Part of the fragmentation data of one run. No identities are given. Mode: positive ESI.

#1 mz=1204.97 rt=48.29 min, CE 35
#Ion m/z	Int.
564.51	28.9
623.67	31.9
743.77	14.3
756.59	32.1
835.26	23.4
900.68	9.9
903.92	57.4
979.06	6.0
1009.07	65.1
1053.16	22.4
1065.92	12.0
1118.20	10.3
1133.43	18.8
1152.82	6.3
1165.24	43.8
1167.30	52.9
1175.98	29.2
1183.91	8.2
1186.70	5.1
1187.86	100.0
1194.27	20.1

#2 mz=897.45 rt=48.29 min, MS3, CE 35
#Ion m/z	Int.
810.59	100.0
895.59	35.2

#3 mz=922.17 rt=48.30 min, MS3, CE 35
#Ion m/z	Int.
760.67	100.0
846.09	23.3
878.65	56.9
880.50	42.1

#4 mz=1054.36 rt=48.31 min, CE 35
#Ion m/z	Int.
433.33	68.2
542.51	12.5
622.22	13.0
656.23	28.0
682.65	22.3
692.68	18.0
695.32	14.1
740.24	31.2
798.45	58.7
812.76	36.7
823.19	100.0
905.58	36.9
906.85	83.6
919.38	63.0
922.72	16.9
940.74	81.4
941.63	72.9
1019.76	36.6
1035.86	65.1
1037.79	21.3
1045.95	30.7

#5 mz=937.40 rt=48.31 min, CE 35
#Ion m/z	Int.
256.59	8.1
354.46	4.8
371.81	17.2
623.48	27.4
672.42	25.3
684.69	29.5
686.12	14.3
727.55	15.9
733.99	51.8
740.70	17.2
741.31	25.9
771.96	33.5
829.86	11.6
848.67	29.8
875.01	8.9
881.19	100.0
905.65	5.6
909.59	9.4
910.48	4.6
920.69	9.6
921.50	17.0
923.16	10.8

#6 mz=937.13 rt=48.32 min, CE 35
#Ion m/z	Int.
468.34	2.0
529.68	2.9
539.44	3.4
575.35	3.3
606.69	3.5
680.25	9.2
683.17	100.0
694.56	7.9
726.78	5.3
730.31	3.8
752.26	16.0
757.66	23.0
779.52	32.3
781.82	14.2
789.26	14.4
804.37	9.3
819.86	35.2
824.25	12.9
851.93	19.2
889.52	11.6
890.19	7.1
897.88	27.3
900.24	13.8
909.86	4.0
911.87	4.5
920.30	2.8
927.56	48.6

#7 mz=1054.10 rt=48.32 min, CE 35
#Ion m/z	Int.
366.69	22.9
387.09	45.4
410.28	16.8
428.27	66.6
489.64	8.1
506.03	14.0
628.55	12.8
641.61	14.0
644.83	19.7
654.68	43.1
673.58	74.0
679.61	30.7
683.21	57.7
694.06	27.5
722.08	22.4
724.56	52.5
740.64	28.0
764.41	6.5
783.46	29.1
801.40	72.1
840.51	20.5
871.42	81.3
905.61	57.4
911.19	17.2
921.59	11.6
922.83	33.3
940.77	27.7
995.51	42.7
1009.14	26.5
1010.86	40.3
1036.13	73.7
1037.45	100.0

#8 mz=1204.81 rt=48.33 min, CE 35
#Ion m/z	Int.
394.40	8.3
449.40	13.8
450.24	22.9
624.70	9.2
721.17	17.4
764.58	10.1
865.91	68.6
871.54	50.5
894.64	9.5
909.99	13.2
911.16	4.8
933.80	49.3
936.40	28.8
977.06	15.7
1021.54	100.0
1065.44	20.3
1117.84	26.4
1118.53	20.3
1160.20	7.1
1176.78	34.3
1184.07	53.5
1187.68	53.7

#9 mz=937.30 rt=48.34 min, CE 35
#Ion m/z	Int.
510.40	10.9
579.40	16.7
586.19	62.0
765.82	65.2
768.25	91.7
808.01	23.4
810.54	64.2
857.27	100.0
898.42	9.1
908.46	10.4
909.16	68.4
911.80	77.1

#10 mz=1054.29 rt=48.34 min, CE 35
#Ion m/z	Int.
283.27	17.4
499.15	34.3
512.09	12.6
551.43	39.6
575.53	8.7
581.56	6.2
683.66	20.4
695.73	33.8
696.96	7.9
711.35	44.4
744.11	53.1
775.61	46.6
776.67	27.1
783.41	6.3
800.72	9.0
864.03	48.3
877.99	39.7
894.65	20.2
897.34	100.0
899.49	34.3
912.25	62.9
920.77	18.8
922.89	10.1
940.65	51.5
942.08	36.6
951.68	32.3
959.58	13.2
963.39	14.8
991.38	16.4
1002.53	10.1
1019.95	25.2
1032.31	17.3
1035.65	38.6
1036.55	52.3
1037.45	90.8
1044.95	14.6

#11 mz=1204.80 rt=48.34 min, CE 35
#Ion m/z	Int.
632.92	15.7
646.25	12.3
681.10	39.3
703.74	18.3
731.44	14.9
742.41	17.7
778.65	17.7
795.48	30.4
873.43	23.6
898.81	23.6
1009.12	14.8
1034.25	28.4
1035.67	21.3
1039.50	45.8
1069.21	47.0
1075.62	15.1
1090.56	12.3
1094.86	18.3
1095.84	11.9
1101.54	47.3
1117.39	42.7
1118.05	47.8
1118.90	100.0
1120.28	43.1
1151.78	54.6
1152.93	10.9
1161.72	88.5
1165.12	21.6
1171.73	76.2
1175.37	52.5
1176.74	16.6
1178.03	14.4
1181.52	65.8
1186.74	33.0
1187.37	20.1
1188.15	28.4

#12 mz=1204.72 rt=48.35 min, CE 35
#Ion m/z	Int.
410.31	19.6
604.15	13.9
648.62	30.3
720.17	27.0
808.94	66.6
913.63	22.8
929.72	22.8
976.88	23.3
978.72	35.3
1071.79	35.1
1089.87	11.3
1095.66	23.1
1118.17	7.6
1137.44	48.0
1144.72	22.2
1147.23	48.1
1169.40	6.8
1174.14	100.0
1176.67	11.1
1187.17	38.0

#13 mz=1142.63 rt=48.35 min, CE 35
#Ion m/z	Int.
566.82	40.3
631.55	15.5
636.47	58.3
757.08	5.7
880.13	4.2
925.60	19.5
945.01	76.0
953.09	14.7
961.75	100.0
965.34	17.0
975.88	15.8
978.66	24.4
985.26	12.8
1001.84	18.2
1009.72	12.8
1011.60	7.8
1014.29	40.6
1037.74	29.9
1058.05	48.3
1124.61	30.2
1125.66	7.2

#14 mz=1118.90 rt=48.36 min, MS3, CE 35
#Ion m/z	Int.
470.85	81.3
688.17	100.0
691.29	23.9
829.07	37.3

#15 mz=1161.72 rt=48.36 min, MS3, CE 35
#Ion m/z	Int.
991.66	100.0

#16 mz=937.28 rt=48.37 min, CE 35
#Ion m/z	Int.
309.19	11.6
475.44	32.1
532.98	8.4
563.51	33.7
614.65	24.4
643.55	18.3
644.82	10.5
658.58	23.3
662.18	43.6
717.27	4.6
729.13	28.3
770.97	27.5
805.42	34.4
823.90	10.9
825.91	11.0
848.59	70.1
855.87	63.8
856.66	100.0
860.37	45.4
863.64	15.4
912.00	73.8
913.00	42.2
915.98	18.0
922.10	89.4

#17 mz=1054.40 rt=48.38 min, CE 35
#Ion m/z	Int.
374.46	59.1
410.80	33.3
464.11	48.5
523.67	29.5
622.72	14.0
643.73	64.6
683.45	32.2
684.72	9.7
710.62	9.4
712.68	9.4
757.83	42.5
810.61	14.1
857.52	43.2
862.80	97.6
876.29	15.4
887.99	28.4
906.72	9.4
922.31	33.9
941.03	39.9
941.96	32.3
966.88	41.3
1009.72	26.7
1035.68	35.4
1036.70	100.0
1037.84	18.3
1054.03	38.3

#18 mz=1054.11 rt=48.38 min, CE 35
#Ion m/z	Int.
406.90	14.1
409.14	7.1
452.55	21.0
557.40	26.4
645.45	21.0
697.58	14.6
800.57	38.1
838.39	10.2
853.75	5.4
871.48	17.4
877.88	7.1
894.57	11.2
895.43	11.0
922.90	16.9
940.65	76.6
941.54	33.1
953.20	25.5
965.57	15.7
1023.44	7.5
1026.71	7.3
1035.63	100.0
1036.50	89.3
1037.99	14.3
1053.87	35.0

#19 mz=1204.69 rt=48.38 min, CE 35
#Ion m/z	Int.
381.24	11.3
443.49	17.0
479.07	13.3
524.90	17.7
556.08	18.9
576.36	32.0
658.59	13.4
662.72	19.1
676.46	10.5
750.82	15.9
779.67	10.6
808.78	16.9
828.98	29.4
848.40	8.2
854.57	10.4
878.73	18.6
901.71	24.4
939.73	13.9
972.66	10.3
1027.55	10.1
1039.83	13.0
1059.62	15.5
1076.42	12.0
1091.73	31.7
1095.81	40.7
1118.63	39.4
1134.86	42.6
1153.00	14.4
1158.13	8.4
1165.11	6.3
1167.05	22.8
1169.13	14.2
1174.96	6.7
1186.26	100.0
1187.03	30.2
1187.81	68.7

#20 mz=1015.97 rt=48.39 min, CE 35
#Ion m/z	Int.
690.46	30.4
728.07	19.6
736.23	19.9
812.76	8.6
814.27	12.6
831.34	6.6
838.99	62.5
885.90	92.2
887.39	14.0
916.85	18.5
945.45	65.9
969.70	20.1
971.03	32.8
980.97	28.5
994.72	41.7
997.57	7.1
998.21	18.0
1000.01	100.0

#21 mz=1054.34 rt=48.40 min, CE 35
#Ion m/z	Int.
466.53	13.4
504.46	16.1
563.54	8.4
609.91	16.7
643.48	21.7
697.47	14.0
706.39	8.0
738.64	19.3
739.26	13.6
760.51	31.5
769.85	14.1
783.57	17.9
799.89	12.6
807.41	100.0
808.57	40.4
810.19	33.6
825.41	45.4
921.70	16.8
922.58	23.8
940.85	12.2
975.10	5.7
1035.74	32.2
1037.56	75.5

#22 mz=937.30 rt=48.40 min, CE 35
#Ion m/z	Int.
509.91	3.5
525.47	7.7
553.87	3.5
641.01	9.7
668.10	20.7
671.81	9.4
697.51	7.0
709.22	7.3
719.99	15.5
730.45	6.5
731.06	20.7
742.46	7.6
766.29	3.9
789.32	3.5
801.57	15.6
806.64	6.9
817.37	2.6
821.74	30.2
822.79	2.6
831.24	3.2
839.48	15.2
849.16	14.5
850.46	22.0
859.37	15.2
884.43	24.1
892.43	22.6
896.10	9.9
897.54	13.9
918.58	8.3
919.49	12.6
921.56	100.0
922.54	2.0
923.71	2.4

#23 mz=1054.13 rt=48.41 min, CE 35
#Ion m/z	Int.
366.31	12.8
411.09	25.2
427.44	6.8
439.31	21.1
457.42	19.7
482.47	25.4
490.46	47.7
523.53	12.0
543.06	15.4
639.44	9.3
651.69	17.8
676.54	8.7
696.55	31.0
783.53	16.3
800.52	25.7
825.33	39.9
897.01	32.2
920.06	100.0
923.57	21.0
935.83	12.4
940.46	31.9
941.63	38.9
951.43	30.4
969.97	48.6
1027.13	24.9
1035.52	26.1
1037.85	6.8

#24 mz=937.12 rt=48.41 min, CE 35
#Ion m/z	Int.
441.49	7.4
498.31	8.3
576.47	9.4
582.07	7.4
601.69	9.7
614.44	5.3
625.52	9.8
643.07	25.7
668.45	6.0
688.56	4.1
691.44	6.4
703.34	4.9
742.79	4.2
752.75	6.7
757.47	5.7
795.59	13.5
797.97	7.1
809.29	4.4
819.94	15.8
821.48	6.7
823.64	5.8
830.13	9.1
848.15	20.6
853.06	4.3
855.91	41.5
867.36	7.6
869.21	31.3
874.77	6.2
890.27	10.1
891.91	29.1
897.21	4.6
902.26	6.2
908.38	16.2
911.52	56.9
913.28	15.0
917.30	100.0

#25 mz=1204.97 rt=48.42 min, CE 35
#Ion m/z	Int.
407.99	13.3
426.15	13.5
498.67	8.8
512.62	7.7
616.12	9.0
632.46	26.9
633.89	8.4
660.99	7.8
686.30	22.0
724.48	8.3
804.44	16.3
809.71	7.4
847.86	89.9
881.64	12.0
891.12	12.8
892.72	13.5
898.61	27.9
899.73	14.8
925.32	48.1
941.12	8.8
957.77	13.5
966.27	10.5
1016.83	18.2
1020.56	8.2
1022.26	18.9
1035.70	54.1
1041.37	50.9
1146.92	100.0
1151.72	32.6
1161.93	60.9
1168.77	32.4
1171.45	34.1
1177.52	18.5
1183.72	20.8
1186.22	14.9
1187.44	13.5

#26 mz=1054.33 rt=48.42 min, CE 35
#Ion m/z	Int.
365.14	29.9
439.51	10.1
472.56	7.8
529.39	64.8
553.16	45.6
577.49	37.6
579.15	23.2
579.84	25.1
609.66	35.8
676.44	10.2
694.64	11.9
696.64	22.2
711.58	49.1
777.49	36.6
780.16	21.5
807.36	7.8
809.81	39.6
825.71	20.4
828.57	24.5
851.92	11.7
877.91	81.5
922.72	20.4
923.85	100.0
940.40	9.4
1036.11	45.7
1036.82	34.2

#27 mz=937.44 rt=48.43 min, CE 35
#Ion m/z	Int.
272.87	5.3
302.07	7.3
318.87	13.3
353.18	7.3
398.48	16.9
404.42	9.0
406.34	3.7
439.32	21.3
499.28	8.1
503.28	3.5
548.42	16.3
555.44	11.4
579.34	25.5
660.60	12.2
730.95	27.7
742.42	2.7
757.14	13.0
759.65	13.1
766.18	34.9
772.27	46.3
782.40	14.8
804.86	31.0
805.69	26.7
808.24	30.6
829.45	2.7
848.17	70.0
875.47	4.3
882.97	27.4
889.09	6.3
891.70	25.0
897.79	82.9
899.58	12.0
901.78	45.5
910.29	100.0
922.61	32.2
928.35	18.7

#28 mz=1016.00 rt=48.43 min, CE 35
#Ion m/z	Int.
514.06	57.2
529.01	23.3
549.51	40.6
585.86	19.0
602.36	11.0
607.21	69.3
616.55	29.2
709.82	57.5
720.42	47.2
796.55	32.8
822.46	12.0
942.09	100.0
997.49	29.0
998.63	28.5

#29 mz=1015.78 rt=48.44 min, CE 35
#Ion m/z	Int.
464.46	13.3
561.60	46.1
629.61	25.0
735.53	13.1
741.86	19.6
755.11	23.7
781.53	19.4
792.35	24.4
821.99	17.1
838.29	18.9
838.95	14.9
846.71	14.1
849.72	38.0
879.80	36.0
906.21	23.0
909.39	29.4
931.91	47.4
941.52	27.8
943.12	14.9
944.88	100.0
945.59	42.7
956.94	40.8
958.74	34.1
969.83	36.3
974.43	14.8
978.78	38.8
980.09	25.7
988.76	38.3
989.67	49.5
991.04	27.1
994.46	59.2
997.61	42.4
998.47	12.3
999.27	60.7
1000.19	58.7
1000.99	33.4

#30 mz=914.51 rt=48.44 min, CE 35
#Ion m/z	Int.
382.09	23.5
639.69	44.7
872.35	100.0

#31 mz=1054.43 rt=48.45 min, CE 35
#Ion m/z	Int.
342.52	10.9
478.25	3.1
496.57	39.9
523.65	18.1
563.20	12.4
574.96	3.8
581.10	11.9
591.62	30.1
609.49	15.3
610.45	39.6
637.52	11.5
644.50	8.6
664.26	4.2
694.25	14.1
716.40	3.8
768.52	11.9
807.62	74.5
808.43	12.1
825.49	100.0
826.71	63.8
877.86	3.1
937.20	56.2
1018.71	33.1
1035.97	47.1
1036.75	13.8

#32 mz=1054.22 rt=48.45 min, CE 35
#Ion m/z	Int.
309.97	13.5
467.43	16.0
536.27	20.1
602.74	20.9
676.61	13.6
694.20	16.0
695.75	17.9
771.78	13.4
798.99	12.5
825.47	17.5
838.69	15.8
866.91	11.2
872.49	12.5
894.49	10.8
905.74	25.3
917.79	100.0
925.40	11.8
940.65	42.9
941.96	16.5
944.72	23.7
945.52	33.1
949.55	31.0
968.19	22.1
970.35	10.2
976.16	25.3
990.59	12.6
993.21	30.9
993.93	12.6
1006.46	10.5
1025.21	22.8
1026.68	12.1
1036.23	95.2
1037.04	15.0
1037.85	28.6
1039.65	21.8
1043.81	13.5

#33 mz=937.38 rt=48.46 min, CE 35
#Ion m/z	Int.
455.47	54.7
457.42	21.7
619.60	21.7
687.59	38.1
706.16	53.3
725.39	89.0
768.49	64.1
798.41	42.5
803.72	100.0
820.21	54.7
824.66	27.0

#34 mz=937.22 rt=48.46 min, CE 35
#Ion m/z	Int.
275.96	4.0
438.02	2.7
454.31	9.9
461.87	7.1
534.04	3.2
548.54	9.0
664.35	6.1
690.28	29.3
700.54	11.1
706.67	12.7
720.33	8.4
726.61	6.4
730.58	5.4
736.24	7.8
758.25	6.6
788.68	2.5
790.00	9.8
794.24	5.6
806.33	8.9
812.54	12.5
824.66	9.8
838.64	2.7
856.04	57.0
862.99	19.8
897.06	10.4
899.18	25.5
908.57	9.6
911.39	100.0
918.42	27.2
919.71	13.0
920.85	60.4
923.59	13.2

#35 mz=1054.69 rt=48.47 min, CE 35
#Ion m/z	Int.
409.26	12.3
466.20	30.4
470.00	9.1
478.37	43.8
609.58	10.1
667.30	13.1
675.98	12.6
678.31	34.5
685.31	29.3
693.47	5.6
694.18	15.1
767.35	24.6
787.59	13.7
798.65	8.8
807.53	21.0
808.49	10.9
825.71	55.9
826.56	100.0
872.08	14.2
897.25	12.6
900.19	33.0
950.31	86.4
985.68	6.0
996.33	12.7
1010.65	29.2
1019.67	9.4
1024.47	7.0
1036.40	48.6
1037.43	98.4
1041.28	11.8

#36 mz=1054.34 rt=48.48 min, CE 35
#Ion m/z	Int.
399.16	12.5
447.60	6.5
448.48	32.7
485.77	7.7
495.73	8.3
593.40	4.7
609.51	5.9
611.38	13.4
666.63	17.2
667.43	23.3
679.74	13.7
695.69	14.6
808.30	10.7
809.54	12.7
825.08	4.2
827.67	21.1
838.01	12.8
853.59	10.3
893.57	9.9
894.71	6.7
899.73	59.6
905.61	23.5
922.15	5.0
923.23	21.8
924.61	29.4
1006.70	62.4
1007.72	15.1
1015.85	16.9
1035.45	14.5
1036.56	100.0
1039.69	24.0

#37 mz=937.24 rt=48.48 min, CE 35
#Ion m/z	Int.
539.52	13.4
566.43	11.1
575.68	11.8
686.05	11.4
730.46	10.8
734.27	17.8
742.09	24.8
750.18	14.4
765.70	33.5
789.45	9.1
790.41	25.3
794.20	11.3
798.76	30.0
804.61	20.9
824.33	61.7
831.79	30.8
835.25	19.6
839.49	14.1
856.35	18.3
864.74	20.8
868.38	46.9
869.44	78.9
873.74	23.0
892.59	25.3
894.37	21.0
897.32	65.6
898.28	45.2
899.82	100.0
903.91	8.8
908.06	22.2
910.08	50.4
915.13	66.4
917.48	50.8
919.58	69.2
922.10	84.5
927.95	13.3

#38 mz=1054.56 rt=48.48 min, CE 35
#Ion m/z	Int.
477.47	13.6
603.69	8.8
607.23	8.6
610.30	4.7
683.53	8.1
695.29	22.2
696.56	7.0
757.30	10.7
789.89	5.3
797.55	13.2
825.83	52.4
826.52	91.8
837.47	5.8
868.21	7.7
957.59	29.4
960.18	29.3
1037.73	100.0
1041.40	10.4
1044.85	11.5

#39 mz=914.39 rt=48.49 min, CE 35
#Ion m/z	Int.
398.38	40.3
429.59	13.9
546.13	7.3
618.28	5.8
619.10	14.5
649.34	25.3
677.51	6.8
706.11	16.1
713.70	9.4
739.66	22.0
781.24	3.0
824.43	22.9
838.80	25.2
841.47	36.7
842.84	30.6
859.21	8.0
864.33	17.4
872.82	100.0

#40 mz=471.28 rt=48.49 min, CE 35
#Ion m/z	Int.
242.93	2.6
328.01	6.2
356.10	100.0

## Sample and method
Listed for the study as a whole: food metagenome, blank sample
Instrument: LTQ-FT (Thermo Fisher Scientific)
Sample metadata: organism: food metagenome; food: Pork hum
Title: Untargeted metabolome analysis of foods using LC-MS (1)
